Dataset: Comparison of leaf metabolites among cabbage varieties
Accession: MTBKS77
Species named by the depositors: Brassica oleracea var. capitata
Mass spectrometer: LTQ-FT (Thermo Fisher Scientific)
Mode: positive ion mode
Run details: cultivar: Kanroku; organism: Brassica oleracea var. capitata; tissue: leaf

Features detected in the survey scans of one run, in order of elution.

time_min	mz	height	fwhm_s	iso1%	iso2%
40.76	223.526	1.0e4	21	-	-
40.76	709.497	9.2e3	40	-	-
40.79	850.545	3.3e4	439	-	-
40.79	480.157	1.4e4	53	-	-
40.79	728.366	1.3e4	54	-	-
40.82	376.021	1.1e4	25	-	-
40.85	1101.766	1.2e4	38	-	-
40.85	612.289	1.2e4	30	-	-
40.85	235.185	1.0e4	23	-	-
40.85	338.345	7.2e3	18	-	-
40.88	597.487	1.8e4	65	-	-
40.88	781.547	9.6e3	14	-	-
40.88	640.287	8.1e3	13	-	-
40.88	610.416	6.3e3	16	-	-
40.88	810.341	5.7e3	20	-	-
40.91	380.040	1.9e4	36	-	-
40.91	699.459	1.0e4	12	-	-
40.94	629.381	1.6e4	62	-	-
40.94	376.288	1.2e4	54	-	-
40.94	811.902	1.1e4	23	-	-
40.96	345.282	1.3e4	67	-	-
40.96	778.574	1.2e4	106	-	-
40.99	628.194	2.1e4	31	-	-
40.99	249.206	1.7e4	29	-	-
40.99	834.477	1.1e4	48	-	-
41.02	778.523	4.6e4	111	-	-
41.02	779.503	2.8e4	147	-	-
41.02	811.401	2.5e4	27	-	-
41.02	1101.620	1.9e4	97	-	-
41.02	834.504	1.1e4	21	-	-
41.05	381.027	7.8e3	18	-	-
41.08	551.351	2.8e4	14	-	-
41.08	1139.569	8.3e3	20	-	-
41.14	253.086	2.4e4	16	-	-
41.18	778.558	2.1e4	117	49	-
41.18	376.022	1.7e4	11	-	-
41.18	612.289	1.0e4	27	-	-
41.18	778.469	8.8e3	27	-	-
41.18	810.957	7.5e3	25	-	-
41.18	779.576	7.1e3	13	-	-
41.18	726.469	6.4e3	23	-	-
41.20	780.545	4.1e4	144	-	-
41.20	1118.764	1.3e4	57	-	-
41.24	377.047	9.8e3	18	-	-
41.24	540.604	9.0e3	13	-	-
41.26	671.464	1.6e4	29	-	-
41.26	833.474	1.4e4	18	-	-
41.26	454.287	1.3e4	11	-	-
41.26	1120.654	7.5e3	21	-	-
41.29	664.491	1.0e4	41	-	-
41.32	382.029	2.7e4	12	-	-
41.32	779.527	2.3e4	43	-	-
41.32	454.278	1.2e4	12	-	-
41.32	198.185	8.8e3	13	-	-
41.32	609.230	4.9e3	9	-	-
41.35	381.035	4.1e4	66	19	-
41.35	551.853	2.2e4	57	-	-
41.35	223.529	1.3e4	16	-	-
41.35	236.177	8.0e3	59	-	-
41.38	266.232	3.8e4	16	-	-
41.38	834.522	3.7e4	311	-	-
41.38	1139.566	9.6e3	20	64	-
41.38	710.450	6.0e3	20	-	-
41.41	378.018	1.3e4	43	-	-
41.41	376.022	1.2e4	12	-	-
41.41	812.421	7.4e3	9	-	-
41.44	1101.633	1.1e4	27	-	-
41.44	545.943	9.4e3	21	-	-
41.44	235.185	7.2e3	14	-	-
41.47	382.029	2.6e4	29	-	-
41.47	1123.717	2.4e4	80	-	-
41.47	224.186	1.1e4	54	-	-
41.47	779.578	6.8e3	20	-	-
41.53	541.281	3.5e4	130	-	-
41.53	463.130	2.1e4	18	-	-
41.53	694.452	1.3e4	84	-	-
41.53	778.469	1.0e4	18	-	-
41.53	378.049	8.1e3	87	-	-
41.56	358.368	3.0e4	9	-	-
41.56	308.000	2.6e4	28	-	-
41.56	546.277	1.4e4	16	-	-
41.56	1218.776	1.4e4	43	74	-
41.56	249.206	1.2e4	12	-	-
41.56	834.504	9.2e3	18	-	-
41.56	835.491	4.7e3	16	-	-
41.59	315.093	1.6e4	29	-	-
41.59	198.185	8.6e3	20	-	-
41.62	540.603	1.4e4	25	-	-
41.62	599.409	1.3e4	9	-	-
41.62	810.842	1.2e4	7	-	-
41.62	338.334	1.0e4	133	-	-
41.62	850.526	8.6e3	14	-	-
41.62	1101.766	8.4e3	12	-	-
41.62	540.622	8.2e3	36	-	-
41.65	380.038	2.1e4	30	-	-
41.65	463.131	1.9e4	36	-	-
41.65	657.265	6.9e3	20	-	-
41.68	339.345	2.6e4	94	-	-
41.68	709.467	1.4e4	27	-	-
41.68	780.505	9.1e3	61	-	-
41.77	693.449	3.0e4	338	-	-
41.77	711.487	9.9e3	77	-	-
41.80	726.378	1.3e4	23	-	-
41.80	609.237	1.2e4	36	-	-
41.80	377.046	9.9e3	39	-	-
41.80	810.956	7.2e3	22	-	-
41.83	726.471	6.2e3	14	-	-
41.86	266.232	3.3e4	25	-	-
41.86	612.289	8.7e3	13	-	-
41.89	1495.813	2.1e4	59	-	-
41.89	249.206	1.8e4	48	-	-
41.92	309.997	2.4e4	43	-	-
41.92	833.500	1.8e4	46	-	-
41.92	480.157	1.7e4	32	-	-
41.92	1101.765	9.9e3	22	-	-
41.92	1104.709	9.2e3	22	-	-
41.92	697.479	9.0e3	23	-	-
41.92	540.928	8.2e3	9	-	-
41.92	709.509	5.7e3	18	-	-
41.92	376.051	5.4e3	9	-	-
41.95	812.420	1.3e4	24	-	-
41.95	343.266	8.7e3	25	-	-
41.98	609.302	3.0e4	1494	-	-
41.98	1139.568	8.9e3	14	-	-
42.01	1218.777	1.4e4	9	-	-
42.01	727.454	6.8e3	14	-	-
42.04	707.432	1.2e4	90	-	-
42.04	198.185	5.8e3	9	-	-
42.07	327.271	1.6e4	40	-	-
42.07	345.282	1.2e4	47	-	-
42.10	767.485	1.1e4	15	-	-
42.10	745.465	8.2e3	33	-	-
42.10	835.491	7.5e3	39	-	-
42.10	727.330	7.0e3	82	-	-
42.13	382.029	2.7e4	37	-	-
42.13	339.345	2.3e4	26	-	-
42.16	266.232	3.3e4	26	-	-
42.16	835.519	1.8e4	88	-	-
42.16	1125.725	1.2e4	24	-	-
42.16	723.460	9.3e3	25	-	-
42.16	726.493	7.1e3	20	-	-
42.16	469.339	7.1e3	26	-	-
42.19	223.525	1.2e4	62	-	-
42.19	469.347	9.5e3	20	-	-
42.22	1102.620	1.2e4	58	-	-
42.22	1119.768	1.1e4	65	-	-
42.22	540.958	9.5e3	40	-	-
42.22	708.434	7.6e3	28	-	-
42.25	541.281	3.0e4	15	-	-
42.25	709.447	1.3e4	35	52	-
42.32	309.997	1.5e4	15	-	-
42.32	778.573	9.2e3	30	-	-
42.35	480.308	3.2e4	13	-	-
42.35	1123.717	2.0e4	20	-	-
42.35	810.939	1.3e4	45	-	-
42.35	1139.569	8.0e3	15	-	-
42.35	1102.637	5.9e3	21	-	-
42.38	235.036	2.5e4	9	-	-
42.41	266.232	2.9e4	7	-	-
42.41	339.345	1.7e4	24	-	-
42.41	327.271	1.7e4	26	-	-
42.41	641.271	1.6e4	30	-	-
42.41	595.472	1.1e4	42	-	-
42.41	540.623	9.3e3	60	-	-
42.44	1124.722	1.8e4	60	-	-
42.44	379.044	1.3e4	43	-	-
42.44	540.937	1.1e4	9	-	-
42.44	1317.752	1.0e4	30	-	-
42.44	612.289	9.3e3	34	-	-
42.44	727.484	6.0e3	11	-	-
42.47	308.000	2.1e4	15	-	-
42.47	818.915	1.9e4	7	-	-
42.47	717.470	1.2e4	88	-	-
42.50	715.455	1.4e4	17	-	-
42.50	709.496	9.4e3	36	-	-
42.50	469.348	8.7e3	13	-	-
42.53	266.232	3.2e4	22	-	-
42.53	1495.813	1.8e4	72	-	-
42.53	726.377	1.2e4	32	-	-
42.53	697.480	1.1e4	47	-	-
42.53	224.185	9.8e3	45	-	-
42.53	1101.768	9.2e3	47	-	-
42.53	541.265	7.1e3	21	-	-
42.57	338.342	3.9e4	28	-	-
42.57	383.367	1.2e4	7	-	-
42.60	382.029	3.0e4	71	-	-
42.60	1125.606	9.7e3	63	-	-
42.63	551.351	4.3e4	34	-	-
42.66	640.286	7.9e3	30	-	-
42.66	382.036	5.6e3	30	-	-
42.69	834.477	1.1e4	71	-	-
42.69	733.466	1.0e4	48	-	-
42.69	1142.657	8.5e3	9	-	-
42.72	836.537	1.8e4	103	-	-
42.72	339.345	1.3e4	25	-	-
42.72	377.046	1.3e4	32	-	-
42.72	1118.764	1.2e4	58	-	-
42.75	381.035	3.8e4	19	-	-
42.75	308.000	2.8e4	15	-	-
42.75	253.086	1.8e4	34	-	-
